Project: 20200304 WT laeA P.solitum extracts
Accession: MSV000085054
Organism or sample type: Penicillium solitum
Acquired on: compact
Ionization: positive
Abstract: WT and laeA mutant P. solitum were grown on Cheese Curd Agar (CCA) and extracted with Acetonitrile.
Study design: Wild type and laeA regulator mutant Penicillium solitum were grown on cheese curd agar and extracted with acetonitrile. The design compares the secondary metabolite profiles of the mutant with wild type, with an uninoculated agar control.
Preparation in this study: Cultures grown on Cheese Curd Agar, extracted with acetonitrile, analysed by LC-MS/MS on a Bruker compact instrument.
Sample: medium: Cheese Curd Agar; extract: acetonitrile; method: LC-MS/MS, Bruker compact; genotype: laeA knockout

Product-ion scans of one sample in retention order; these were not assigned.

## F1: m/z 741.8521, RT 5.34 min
(106.047,3.8) (120.081,100.0) (121.080,4.7) (157.094,10.1) (167.086,20.4) (168.083,3.9) (185.093,10.8) (216.098,3.9) (231.097,4.1) (234.114,4.2) (235.107,4.6) (238.121,7.2) (239.116,4.4) (253.115,49.3) (254.115,7.0) (286.153,6.4) (299.069,5.3) (304.163,8.1) (314.155,10.8) (315.153,4.0) (332.160,6.2) (355.073,4.3) (419.199,8.1) (437.204,60.4) (438.203,8.8) (439.209,6.1) (484.305,5.1) (488.793,4.9) (508.233,4.2) (512.281,11.8) (523.761,7.7) (572.274,6.0) (596.333,4.2) (606.803,7.8) (606.830,9.2) (607.315,7.2).

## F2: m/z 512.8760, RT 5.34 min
(106.051,66.7) (116.070,30.9) (120.081,92.3) (134.043,24.5) (136.077,100.0) (146.176,15.6) (169.133,18.9) (197.125,20.6) (217.078,16.0) (253.122,22.6) (298.675,19.5) (330.204,29.2) (366.227,17.3) (386.267,15.1) (437.237,17.8) (438.276,14.5) (445.244,14.0) (453.946,15.8) (467.284,15.3) (469.233,17.1) (469.535,14.9) (471.151,18.0) (473.849,33.6) (474.181,27.0) (474.224,21.0) (474.513,29.1) (478.743,14.9) (479.856,94.9) (480.190,55.9) (480.513,49.3) (495.712,15.6) (498.050,14.2) (506.217,15.3) (506.869,27.9) (507.221,20.6) (512.872,89.7).

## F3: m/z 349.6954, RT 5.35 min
(98.063,5.9) (101.072,18.6) (103.082,3.9) (116.071,100.0) (120.084,31.8) (121.085,5.7) (126.057,8.0) (129.065,4.0) (131.081,4.3) (144.071,4.1) (144.091,5.5) (155.124,4.0) (159.090,5.5) (167.117,6.6) (170.059,3.8) (175.974,3.8) (195.114,25.5) (196.118,5.9) (199.073,4.1) (209.090,9.0) (217.131,25.2) (226.128,4.8) (227.106,41.5) (233.168,9.0) (245.127,26.6) (246.130,9.3) (261.157,4.3) (296.198,3.8) (314.188,8.8) (322.168,4.2) (330.208,5.1) (341.205,7.3) (342.180,62.2) (342.237,8.4) (342.291,3.7) (343.184,17.4).

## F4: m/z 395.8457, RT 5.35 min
(102.079,14.6) (116.074,45.8) (120.077,14.8) (169.126,16.7) (197.126,22.5) (213.083,20.0) (220.872,16.0) (246.163,14.8) (290.125,19.0) (301.825,16.2) (314.860,14.1) (315.836,39.9) (316.152,66.5) (316.193,29.6) (317.177,17.8) (318.996,17.6) (328.936,14.8) (329.203,16.9) (349.650,14.1) (350.855,18.5) (365.195,16.0) (367.192,22.8) (375.175,32.4) (375.666,28.6) (376.665,24.4) (393.226,14.1) (393.717,20.9) (395.844,100.0).

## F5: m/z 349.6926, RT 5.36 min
(98.060,5.4) (101.070,18.5) (116.070,100.0) (117.076,5.2) (118.072,3.0) (120.082,50.8) (120.122,3.2) (121.085,3.2) (126.057,14.3) (129.064,4.1) (131.118,2.6) (138.124,2.8) (146.060,3.1) (167.117,8.1) (167.154,2.6) (181.095,5.3) (195.112,22.8) (209.094,4.6) (214.136,2.8) (214.171,2.5) (217.135,31.3) (227.103,26.8) (227.152,3.0) (233.160,5.0) (245.125,33.2) (246.121,4.5) (261.179,3.5) (261.875,2.6) (269.273,2.8) (302.034,2.6) (314.183,6.7) (330.212,2.6) (341.201,4.1) (342.181,57.3) (343.187,14.0) (344.180,3.2).

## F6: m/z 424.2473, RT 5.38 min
(98.064,6.8) (101.060,5.2) (113.058,5.1) (116.071,6.8) (128.978,6.5) (148.055,6.7) (149.024,8.4) (169.135,22.3) (169.169,5.7) (183.144,6.1) (189.139,5.3) (197.126,14.9) (211.145,15.5) (217.137,6.7) (237.120,5.1) (245.113,100.0) (246.120,9.6) (280.206,5.9) (294.188,14.4) (297.070,5.9) (302.125,6.4) (307.919,5.2) (308.203,27.5) (309.193,4.8) (311.120,5.8) (332.885,4.9) (334.121,4.8) (336.652,6.2) (342.158,5.0) (352.894,5.8) (355.783,4.8) (360.190,4.9) (368.931,5.5) (379.307,5.8) (405.241,10.5) (407.268,16.6).

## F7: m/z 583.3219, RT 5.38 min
(115.088,17.0) (120.078,18.9) (129.099,20.2) (130.115,15.9) (136.080,40.2) (147.073,30.7) (155.088,19.9) (161.984,15.1) (183.156,32.3) (185.054,15.6) (195.117,15.1) (211.143,100.0) (211.209,15.6) (212.162,20.2) (212.222,17.0) (213.124,15.4) (248.156,20.8) (260.168,61.7) (268.169,18.6) (276.139,19.9) (296.249,17.2) (324.225,62.8) (325.228,18.3) (326.198,21.3) (333.291,18.1) (386.179,16.4) (386.457,16.4) (441.683,15.9) (444.714,15.6) (465.730,18.6) (508.207,16.2) (526.359,15.6) (527.295,17.8) (531.752,17.0) (550.820,18.1) (551.112,17.0).

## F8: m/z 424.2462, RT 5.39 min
(115.965,3.8) (116.073,5.1) (136.075,3.9) (155.082,5.5) (169.131,12.5) (183.146,4.2) (185.119,6.8) (193.028,3.9) (195.110,7.8) (197.129,31.6) (198.131,6.1) (199.147,5.4) (203.136,6.6) (211.155,8.5) (227.101,6.7) (245.113,100.0) (246.119,5.2) (247.108,3.7) (251.161,3.6) (293.334,4.4) (294.185,12.0) (308.199,20.5) (309.207,9.2) (315.324,4.2) (319.773,3.6) (326.225,4.0) (340.193,4.6) (361.081,4.2) (376.230,6.1) (387.477,4.2) (405.244,3.8) (406.260,5.9) (407.263,20.8) (407.360,3.7) (408.263,4.8) (409.150,4.4).

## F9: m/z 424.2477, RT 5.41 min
(133.087,6.1) (169.135,21.1) (170.140,6.8) (183.149,6.5) (190.156,9.4) (195.110,11.5) (197.125,17.4) (203.120,8.3) (222.124,6.0) (227.107,8.2) (245.115,100.0) (246.113,12.4) (252.152,5.7) (263.146,5.8) (288.698,5.5) (288.942,7.3) (294.178,6.9) (295.183,5.9) (308.192,20.4) (308.231,6.0) (316.373,5.9) (316.880,7.1) (325.696,5.8) (329.350,6.6) (331.670,5.8) (333.121,6.0) (336.127,5.6) (337.307,5.8) (345.341,7.1) (361.166,6.1) (367.790,6.1) (379.262,13.9) (405.244,7.2) (406.247,5.6) (407.266,48.6) (408.263,5.4).

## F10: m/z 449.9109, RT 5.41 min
(101.071,13.1) (120.081,17.8) (129.103,24.6) (136.073,49.5) (141.102,57.4) (165.054,19.7) (169.102,23.9) (170.097,13.7) (182.081,24.6) (183.145,25.7) (217.132,20.6) (227.118,18.4) (228.101,13.8) (245.128,31.3) (247.107,27.3) (311.673,13.5) (326.167,12.4) (339.212,14.9) (342.707,14.8) (346.981,12.9) (349.690,13.1) (393.259,16.4) (402.755,28.1) (403.283,14.2) (407.156,14.4) (416.786,36.6) (417.241,15.1) (419.138,14.0) (426.232,100.0) (426.322,17.7) (426.901,31.3) (426.947,14.4) (427.235,25.3).

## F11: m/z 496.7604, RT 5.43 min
(120.068,34.7) (120.080,44.2) (127.087,21.2) (129.103,31.0) (155.080,18.0) (183.149,61.4) (211.155,100.0) (212.141,21.7) (217.134,55.3) (226.119,17.7) (229.156,53.2) (230.154,29.9) (245.128,60.8) (271.107,26.5) (318.176,22.0) (330.200,20.1) (332.186,58.0) (332.227,26.5) (332.701,24.1) (337.216,17.7) (350.892,17.7) (358.217,29.1) (364.199,18.5) (392.202,21.7) (427.251,96.3) (440.223,28.3) (440.247,32.0) (440.286,18.2) (440.728,25.7) (443.264,17.7) (453.242,68.8) (454.239,18.0) (458.724,25.7) (474.565,19.3) (481.268,18.5) (496.763,51.1).

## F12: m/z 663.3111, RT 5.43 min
(101.070,14.6) (116.071,9.4) (127.097,7.8) (129.098,7.9) (150.063,8.5) (151.063,16.7) (157.101,19.4) (183.148,100.0) (184.152,10.7) (185.089,14.6) (188.067,13.5) (205.098,24.5) (211.142,98.0) (212.105,9.5) (212.147,13.2) (214.050,17.3) (217.140,7.9) (244.118,8.6) (244.156,9.5) (245.117,12.4) (249.090,64.1) (300.162,8.4) (318.178,47.6) (319.188,13.0) (331.157,9.6) (341.202,8.6) (342.185,8.2) (344.192,8.2) (346.143,10.5) (415.242,67.6) (416.235,24.0) (431.234,14.1) (453.245,12.3) (495.293,9.8) (526.437,8.0) (566.344,11.6).

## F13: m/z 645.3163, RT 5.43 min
(101.072,13.6) (102.061,16.1) (105.070,11.0) (106.049,24.9) (110.083,13.9) (120.078,13.3) (126.052,14.9) (129.102,15.7) (155.081,57.9) (199.110,24.4) (203.084,10.4) (213.123,20.3) (217.082,33.0) (217.129,26.8) (226.110,11.8) (226.147,14.3) (227.104,44.6) (229.130,13.5) (245.124,17.9) (245.152,13.2) (257.075,10.4) (261.141,11.2) (284.136,20.6) (302.152,19.1) (304.176,10.8) (326.165,18.8) (328.170,14.0) (344.179,100.0) (345.181,20.9) (346.187,16.4) (365.157,10.4) (374.168,12.6) (381.240,13.7) (451.212,10.5) (452.672,12.1) (541.126,15.1).

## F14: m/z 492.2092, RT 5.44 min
(116.073,34.6) (120.086,67.3) (134.043,42.4) (141.087,33.2) (169.133,40.1) (184.104,27.2) (188.063,36.9) (226.125,30.4) (229.097,35.5) (231.100,44.7) (263.137,61.3) (326.702,35.0) (360.177,30.9) (360.209,43.3) (363.806,56.7) (376.172,100.0) (376.699,30.9) (377.188,31.3) (381.223,28.6) (382.971,28.1) (386.176,29.5) (388.112,29.9) (395.989,30.4) (396.805,32.3) (399.172,27.7) (414.424,29.5) (424.850,37.3) (429.836,32.7) (437.264,41.0) (442.704,79.7) (444.388,42.9) (444.956,35.0) (467.201,32.3) (473.780,27.7).

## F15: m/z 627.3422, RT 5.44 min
(116.067,14.0) (120.079,19.1) (127.089,14.0) (155.082,55.7) (169.132,16.4) (183.147,18.7) (183.172,12.5) (211.144,28.1) (212.119,22.1) (213.100,12.9) (217.084,13.9) (217.131,36.1) (229.149,11.7) (240.169,33.7) (245.126,24.2) (252.130,28.9) (268.171,33.1) (269.160,11.2) (302.148,15.9) (337.220,100.0) (338.225,20.7) (365.219,69.3) (366.221,28.5) (371.226,10.4) (383.227,11.8) (399.214,14.4) (480.295,38.2) (481.286,14.1) (481.310,11.3) (484.298,64.8) (485.289,26.5) (490.257,10.8) (512.287,30.6) (512.338,15.1) (513.286,10.3) (627.338,19.1).

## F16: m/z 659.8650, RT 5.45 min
(116.072,64.9) (130.047,19.2) (166.080,16.3) (198.087,18.3) (211.142,14.2) (217.115,58.0) (230.113,17.1) (249.112,16.1) (332.182,13.2) (341.178,20.4) (344.180,25.8) (368.209,17.9) (380.725,12.8) (381.260,17.1) (415.234,100.0) (431.253,33.8) (437.274,13.4) (437.756,20.2) (453.250,13.0) (459.223,38.8) (460.231,13.8) (513.145,14.0) (519.287,19.0) (538.317,14.0) (538.389,14.4) (542.808,27.2) (560.734,15.3) (561.399,15.3) (566.323,69.5) (567.320,17.9) (567.369,16.7) (602.609,16.5) (606.863,16.5) (617.339,18.1) (630.374,14.8) (642.841,21.2).

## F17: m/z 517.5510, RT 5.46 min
(102.055,48.1) (106.050,14.9) (116.070,77.2) (132.104,55.2) (171.083,14.1) (185.168,12.2) (189.085,22.8) (197.128,15.8) (217.081,100.0) (218.081,16.1) (229.163,23.3) (243.133,21.0) (251.145,20.6) (288.149,22.4) (316.151,56.3) (344.150,14.2) (405.190,17.5) (405.683,17.6) (412.227,12.1) (430.864,15.8) (447.733,14.7) (459.191,19.0) (461.737,47.9) (462.237,29.1) (468.510,18.4) (468.774,14.7) (473.856,34.5) (474.190,16.1) (474.519,27.3) (478.263,14.3) (479.321,13.5) (480.273,12.3) (497.241,16.1) (510.272,18.4) (511.881,16.6) (517.557,47.3).

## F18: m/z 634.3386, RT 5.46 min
(102.055,29.9) (156.077,20.0) (169.133,66.8) (197.131,64.9) (336.145,19.5) (377.710,18.1) (421.282,30.4) (438.289,23.6) (486.287,19.2) (520.358,35.9) (529.418,19.5) (537.038,18.4) (551.857,18.9) (565.861,22.7) (566.731,23.3) (567.140,24.1) (567.234,70.7) (572.262,27.4) (572.324,26.6) (586.814,18.9) (590.354,20.3) (600.993,100.0) (601.318,33.7) (601.672,33.4) (602.664,20.5) (604.670,20.5) (604.963,40.3) (605.021,19.5) (605.319,62.2) (605.645,38.9) (606.001,18.6) (623.435,19.2) (625.850,25.8) (631.853,33.2) (632.362,30.1) (634.337,92.6).

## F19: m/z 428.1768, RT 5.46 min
(101.070,8.8) (102.052,13.2) (106.051,20.8) (115.085,6.9) (116.076,9.2) (120.081,100.0) (121.090,11.2) (129.100,12.6) (130.049,6.4) (136.071,6.7) (185.112,6.2) (199.070,7.9) (203.128,9.8) (215.140,5.9) (217.082,19.1) (217.135,14.3) (226.156,9.6) (227.101,9.1) (230.161,5.3) (255.148,7.0) (279.174,6.0) (286.110,8.6) (293.169,7.6) (303.176,7.4) (317.169,7.6) (354.234,6.5) (357.692,7.8) (370.398,5.3) (373.220,6.3) (378.173,5.3) (381.056,5.7) (384.652,6.6) (389.221,7.0) (389.667,5.2) (392.254,5.3) (424.787,5.5).

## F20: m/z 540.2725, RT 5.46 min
(116.070,100.0) (117.073,15.1) (120.079,37.1) (120.106,11.7) (121.080,16.4) (136.075,15.9) (200.141,21.0) (201.131,19.1) (211.147,16.4) (217.138,12.1) (228.141,18.0) (274.112,13.8) (373.229,12.9) (379.808,11.2) (380.745,13.2) (385.207,12.7) (394.202,16.3) (420.392,21.9) (426.202,19.5) (426.265,18.7) (432.908,11.7) (454.357,12.7) (457.441,12.1) (457.751,11.2) (463.275,11.9) (466.749,41.0) (467.349,11.9) (469.202,14.7) (469.258,22.9) (472.160,11.5) (482.760,16.4) (483.749,12.7) (486.225,12.5) (500.900,12.1) (501.563,15.9) (538.220,11.5).

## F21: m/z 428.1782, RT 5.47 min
(102.055,19.7) (103.059,3.6) (106.050,31.8) (116.069,8.3) (120.080,100.0) (121.083,8.6) (129.100,11.9) (131.045,4.7) (132.116,3.6) (136.074,8.8) (139.110,3.6) (185.117,8.9) (199.072,4.8) (203.129,10.3) (217.083,10.6) (226.154,8.6) (244.133,4.3) (245.135,3.9) (255.153,5.7) (264.176,4.0) (279.176,8.1) (303.174,7.0) (303.681,8.2) (317.164,8.1) (317.667,5.4) (343.694,3.8) (344.197,3.9) (353.218,8.2) (359.867,10.1) (366.748,3.9) (373.219,5.0) (379.675,3.8) (386.184,4.0) (389.220,4.5) (397.154,6.4) (415.170,3.9).

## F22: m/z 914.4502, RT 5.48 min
(112.118,5.4) (211.152,10.5) (212.100,12.4) (229.154,100.0) (230.150,7.3) (230.172,14.0) (325.189,14.5) (361.213,6.8) (422.242,10.5) (444.254,6.3) (466.204,5.3) (535.322,12.8) (574.552,5.5) (581.414,5.3) (669.340,6.9) (689.687,5.6) (690.665,5.7) (690.732,5.5) (720.914,9.0) (726.439,5.2) (734.904,6.9) (735.406,7.5) (735.877,5.5) (739.697,6.0) (741.918,6.4) (743.990,5.5) (752.355,6.3) (762.894,5.6) (775.435,5.5) (792.353,5.7) (800.365,8.5) (800.879,10.4) (801.880,10.2) (806.209,6.9) (848.959,5.2) (857.919,6.5).

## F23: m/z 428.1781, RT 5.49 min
(101.071,9.9) (102.056,5.3) (105.066,3.1) (106.049,23.1) (116.070,4.5) (120.080,100.0) (121.085,14.6) (129.102,9.0) (130.050,3.3) (136.075,5.7) (169.137,3.0) (171.076,7.8) (185.121,4.4) (199.066,4.0) (203.133,3.1) (216.098,3.9) (217.081,14.6) (217.130,4.7) (226.156,8.9) (227.101,5.3) (240.092,3.2) (244.140,3.9) (245.128,5.8) (279.173,22.3) (286.098,3.6) (303.171,3.1) (303.671,4.3) (317.169,13.4) (317.665,3.3) (318.177,3.0) (352.712,9.9) (353.210,3.6) (374.215,3.7) (389.220,6.0) (417.219,3.6) (424.176,3.6).

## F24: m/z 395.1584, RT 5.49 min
(102.055,59.0) (104.052,21.2) (132.108,17.1) (169.048,15.0) (181.096,24.1) (209.085,28.0) (223.070,15.4) (277.118,29.0) (293.121,14.7) (301.916,13.0) (306.818,12.6) (309.785,15.2) (314.847,18.2) (318.114,35.9) (332.860,21.4) (335.125,16.7) (340.123,20.9) (347.131,13.0) (348.658,22.0) (354.147,14.1) (357.134,16.7) (371.828,16.0) (375.134,16.0) (389.134,100.0) (390.133,23.9) (391.133,12.8).

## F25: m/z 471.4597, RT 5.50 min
(116.077,3.4) (120.081,15.3) (136.073,3.6) (145.057,3.5) (183.142,4.8) (211.141,6.3) (212.100,7.3) (217.136,6.9) (218.150,3.8) (227.104,3.3) (229.154,100.0) (230.161,7.6) (231.100,5.1) (244.132,5.0) (245.135,9.8) (246.156,3.4) (247.177,3.5) (254.168,25.8) (254.212,4.0) (255.169,6.1) (314.179,3.3) (325.190,6.9) (360.195,3.3) (376.221,6.0) (376.915,3.6) (378.877,3.4) (379.671,3.3) (394.241,7.2) (394.299,4.2) (395.250,4.8) (405.210,7.3) (408.397,3.2) (422.235,22.2) (423.244,3.7) (432.877,4.9) (467.890,3.9).

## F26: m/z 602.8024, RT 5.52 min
(102.053,4.2) (104.052,18.2) (116.070,100.0) (117.074,9.4) (120.081,13.2) (136.076,4.1) (181.096,4.7) (197.127,4.0) (201.106,15.9) (212.103,4.5) (217.130,11.1) (226.156,6.7) (227.102,56.0) (228.102,6.0) (229.099,13.2) (245.119,17.7) (376.170,19.4) (377.177,5.4) (389.217,4.8) (415.223,5.2) (415.727,4.9) (417.213,5.6) (431.226,12.2) (431.722,6.9) (441.233,4.0) (466.745,6.0) (479.764,7.2) (480.752,7.5) (481.248,5.7) (484.237,6.3) (536.277,6.0) (537.286,6.0) (545.272,16.9) (545.362,4.6) (545.784,11.8) (546.272,7.2).

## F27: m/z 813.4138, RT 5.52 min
(148.064,12.4) (213.158,20.3) (247.126,82.5) (247.160,31.7) (248.135,9.8) (257.134,12.0) (284.128,41.8) (285.125,10.3) (317.224,9.9) (360.216,27.4) (369.212,20.8) (397.210,39.0) (398.208,10.0) (492.258,12.9) (492.763,13.7) (496.281,17.4) (625.316,11.5) (633.813,25.5) (633.852,16.2) (633.898,12.0) (634.364,14.2) (634.819,12.8) (637.208,13.5) (643.333,100.0) (644.322,28.1) (645.335,10.0) (652.350,10.9) (686.998,10.2) (690.353,30.0) (690.852,31.9) (691.353,13.7) (726.850,10.2) (739.909,25.6) (740.386,14.5) (810.420,10.3) (813.417,9.8).

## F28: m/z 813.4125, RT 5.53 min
(148.060,12.0) (213.169,16.5) (247.130,100.0) (248.127,33.8) (284.127,99.4) (285.126,24.0) (342.185,16.9) (355.069,16.6) (379.193,10.9) (397.203,47.3) (398.202,16.3) (398.233,10.5) (489.236,19.2) (492.259,21.4) (492.779,16.5) (496.280,16.8) (497.374,13.3) (529.762,10.8) (625.338,13.5) (625.836,12.7) (626.321,13.0) (633.806,40.3) (633.882,12.6) (634.324,15.9) (642.343,10.5) (643.323,84.7) (644.338,47.5) (645.341,13.8) (656.557,12.0) (676.750,10.6) (690.354,11.5) (690.868,37.1) (691.370,24.0) (701.473,11.4) (725.445,9.9) (743.389,13.6).

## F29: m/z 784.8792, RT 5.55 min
(147.075,38.6) (203.105,17.5) (204.078,17.9) (204.102,23.2) (211.140,15.2) (216.098,27.3) (217.081,21.2) (234.110,100.0) (245.136,15.0) (321.140,37.2) (340.195,15.2) (363.142,33.5) (364.153,16.2) (428.210,35.7) (428.243,18.1) (429.211,18.9) (440.235,23.2) (446.174,25.9) (457.251,24.6) (464.205,17.0) (536.288,21.6) (537.290,28.3) (540.313,16.0) (608.000,16.4) (611.056,15.4) (619.800,15.2) (636.628,19.5) (653.373,22.8) (668.353,21.4) (677.403,16.2) (685.421,15.6) (691.398,17.2) (702.836,18.3) (708.312,64.7) (712.362,16.4) (784.889,70.7).

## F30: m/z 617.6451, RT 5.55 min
(121.083,5.1) (195.109,4.8) (199.069,4.6) (217.138,6.6) (244.127,30.1) (245.124,7.7) (266.128,5.4) (330.186,5.1) (341.181,100.0) (342.178,17.4) (360.198,10.7) (363.677,5.9) (386.213,5.5) (405.720,7.5) (406.212,4.6) (419.725,6.0) (420.732,4.9) (487.209,5.9) (488.250,7.4) (495.738,5.3) (504.238,5.7) (504.308,4.8) (504.605,7.1) (505.205,5.1) (510.706,5.9) (523.049,5.7) (535.484,4.7) (536.628,4.7) (537.284,9.4) (541.365,6.2) (550.597,5.5) (567.794,8.1) (595.063,4.9) (602.966,4.7) (603.329,5.3) (617.648,8.4).

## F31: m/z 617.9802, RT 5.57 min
(104.056,6.6) (106.050,6.8) (120.078,18.4) (147.073,7.3) (197.145,8.9) (213.132,8.8) (244.131,35.5) (245.125,23.1) (261.165,7.3) (274.101,6.9) (280.205,6.9) (323.162,7.4) (341.183,100.0) (342.180,17.8) (360.183,7.8) (360.219,7.8) (414.741,6.3) (419.705,11.2) (420.215,7.2) (488.269,9.4) (504.924,6.5) (519.460,13.0) (528.413,6.4) (532.348,7.9) (536.597,7.9) (537.292,6.8) (566.716,8.0) (567.313,8.5) (577.822,8.0) (583.970,9.4) (587.306,7.0) (594.824,6.5) (607.823,7.5) (612.798,8.2) (615.826,7.7) (617.980,10.0).

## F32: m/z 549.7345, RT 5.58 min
(101.076,25.5) (102.054,29.3) (106.050,100.0) (120.080,46.4) (217.083,41.3) (226.157,17.4) (303.158,28.2) (389.184,23.1) (394.113,20.6) (416.129,33.2) (416.178,34.1) (417.118,25.3) (425.143,68.3) (426.135,32.2) (486.237,21.6) (487.255,18.4) (494.573,18.2) (495.719,20.4) (498.887,31.0) (504.742,20.2) (511.259,46.4) (511.775,28.7) (512.247,24.6) (516.221,19.7) (522.982,20.6) (523.505,19.6) (534.007,22.4) (538.734,17.0) (540.973,35.6) (541.227,18.9) (541.490,18.6) (545.237,41.0) (545.483,35.9) (545.740,32.5) (545.988,17.7) (549.735,80.1).

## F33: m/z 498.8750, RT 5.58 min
(102.054,66.7) (106.051,64.3) (120.080,100.0) (129.103,15.1) (217.077,43.3) (231.100,15.4) (235.085,14.3) (279.171,16.4) (317.168,20.0) (317.669,31.4) (318.115,11.9) (332.190,56.3) (352.708,48.5) (353.207,24.1) (366.700,18.2) (414.842,18.3) (427.266,23.4) (428.270,18.3) (429.502,18.1) (439.845,12.3) (449.858,14.0) (458.190,26.3) (464.193,13.0) (484.203,15.1) (492.874,32.5) (493.199,26.9) (498.876,97.6).

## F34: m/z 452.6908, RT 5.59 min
(101.066,22.4) (102.055,17.2) (106.049,39.7) (116.072,35.0) (120.082,50.9) (129.103,13.2) (136.076,22.4) (199.084,17.8) (216.100,22.8) (217.079,21.7) (217.132,100.0) (217.166,15.7) (226.156,43.7) (226.201,13.9) (229.124,13.5) (245.128,58.8) (246.139,17.2) (268.153,13.5) (279.170,17.6) (286.106,35.6) (301.189,17.4) (303.172,15.5) (303.668,22.6) (308.169,14.9) (317.163,15.9) (354.665,14.1) (366.201,18.2) (380.147,13.2) (380.465,13.5) (392.973,18.4) (402.157,14.3) (412.145,13.0) (432.447,14.9) (436.669,14.7) (442.666,16.8) (451.177,25.3).

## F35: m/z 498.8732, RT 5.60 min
(102.055,25.6) (106.049,61.2) (120.081,100.0) (121.086,13.1) (183.149,9.1) (217.082,31.3) (226.148,9.1) (231.096,7.4) (235.096,19.0) (245.119,7.1) (303.174,20.0) (317.093,7.5) (317.170,20.6) (317.673,21.7) (332.190,14.8) (332.696,8.5) (341.178,9.4) (352.716,14.4) (353.219,13.8) (353.711,7.4) (366.701,10.7) (389.171,7.5) (414.861,10.1) (415.889,7.0) (450.191,15.2) (458.184,11.6) (458.252,7.5) (463.868,8.9) (478.535,6.7) (492.871,13.8) (493.203,14.3) (493.540,7.1) (498.876,52.4).

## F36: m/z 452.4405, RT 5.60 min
(101.071,21.5) (102.056,52.1) (106.052,58.4) (116.071,37.4) (120.081,70.9) (129.103,28.4) (136.079,68.9) (171.083,30.3) (181.063,17.1) (187.086,17.8) (197.137,36.4) (217.078,30.6) (217.137,78.0) (218.077,18.3) (218.132,38.1) (226.159,78.2) (236.136,16.9) (245.129,100.0) (279.186,23.2) (303.168,68.5) (303.679,26.2) (317.186,36.4) (317.675,43.5) (338.137,25.7) (358.225,17.1) (366.705,21.8) (380.802,19.1) (384.454,17.6) (392.654,18.8) (401.237,29.3) (402.834,16.6) (406.231,20.0) (415.229,37.4) (440.887,18.3) (442.747,17.4) (450.341,19.8).

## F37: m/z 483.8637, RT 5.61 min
(102.054,31.5) (106.055,18.4) (120.080,100.0) (136.074,47.0) (157.096,16.5) (166.086,87.8) (169.132,41.3) (183.157,13.6) (185.089,15.0) (197.130,23.2) (245.128,13.9) (268.166,13.6) (285.175,15.4) (324.090,14.7) (350.177,39.2) (395.828,19.3) (436.829,21.8) (439.162,17.4) (444.842,22.6) (444.872,18.7) (445.179,26.3) (445.509,14.7) (449.847,13.6) (450.188,16.3) (450.846,80.7) (450.907,27.0) (451.179,75.4) (451.512,24.3) (451.879,16.1) (452.200,13.0) (458.187,11.7) (465.684,16.3) (477.853,14.7).

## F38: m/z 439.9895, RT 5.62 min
(101.067,26.9) (102.056,18.2) (106.049,32.7) (120.082,100.0) (121.089,18.6) (129.104,58.8) (181.141,17.7) (198.874,14.8) (201.095,22.3) (217.132,42.6) (218.138,15.3) (226.151,31.7) (240.128,14.8) (244.124,20.1) (269.149,15.7) (273.966,14.5) (279.173,37.0) (301.183,48.7) (303.154,23.0) (303.194,14.5) (314.212,18.2) (315.844,15.3) (318.742,14.8) (323.074,15.3) (333.705,17.7) (347.333,19.4) (358.145,16.7) (389.189,57.1) (390.680,17.2) (412.212,16.5) (421.450,19.4) (422.292,19.6) (422.687,15.3) (429.952,17.7).

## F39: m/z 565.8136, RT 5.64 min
(102.053,13.2) (120.080,13.4) (136.076,16.6) (155.081,12.0) (169.134,91.7) (197.130,100.0) (211.146,13.1) (226.118,12.0) (254.148,15.3) (310.213,17.1) (311.212,22.3) (339.249,15.7) (367.227,16.2) (382.720,26.6) (411.256,18.8) (412.176,14.7) (431.224,18.8) (431.740,13.9) (445.245,14.9) (451.233,12.3) (459.743,41.8) (460.241,14.9) (467.760,14.6) (480.759,29.9) (481.264,16.0) (495.276,15.2) (501.305,18.8) (501.798,21.2) (509.273,14.8) (509.772,16.5) (516.280,24.8) (516.786,14.2) (516.820,13.1) (517.770,16.4) (552.314,24.8) (557.818,15.7).

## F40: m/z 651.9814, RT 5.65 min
(102.058,19.3) (104.051,17.3) (120.086,26.4) (226.119,17.3) (229.098,27.6) (229.181,18.1) (244.127,18.1) (245.119,17.1) (350.223,17.1) (376.156,24.4) (423.700,16.1) (432.724,100.0) (470.756,16.3) (481.250,15.8) (487.260,19.6) (497.253,22.6) (526.250,17.1) (537.950,18.8) (545.275,24.1) (545.781,17.6) (546.312,16.6) (569.389,17.1) (569.971,18.6) (577.413,18.1) (578.225,16.1) (579.296,18.1) (580.275,16.8) (585.128,16.8) (590.250,17.1) (592.787,16.8) (608.307,18.1) (611.318,17.3) (613.259,29.4) (616.625,16.1) (632.437,16.6) (645.983,22.6).
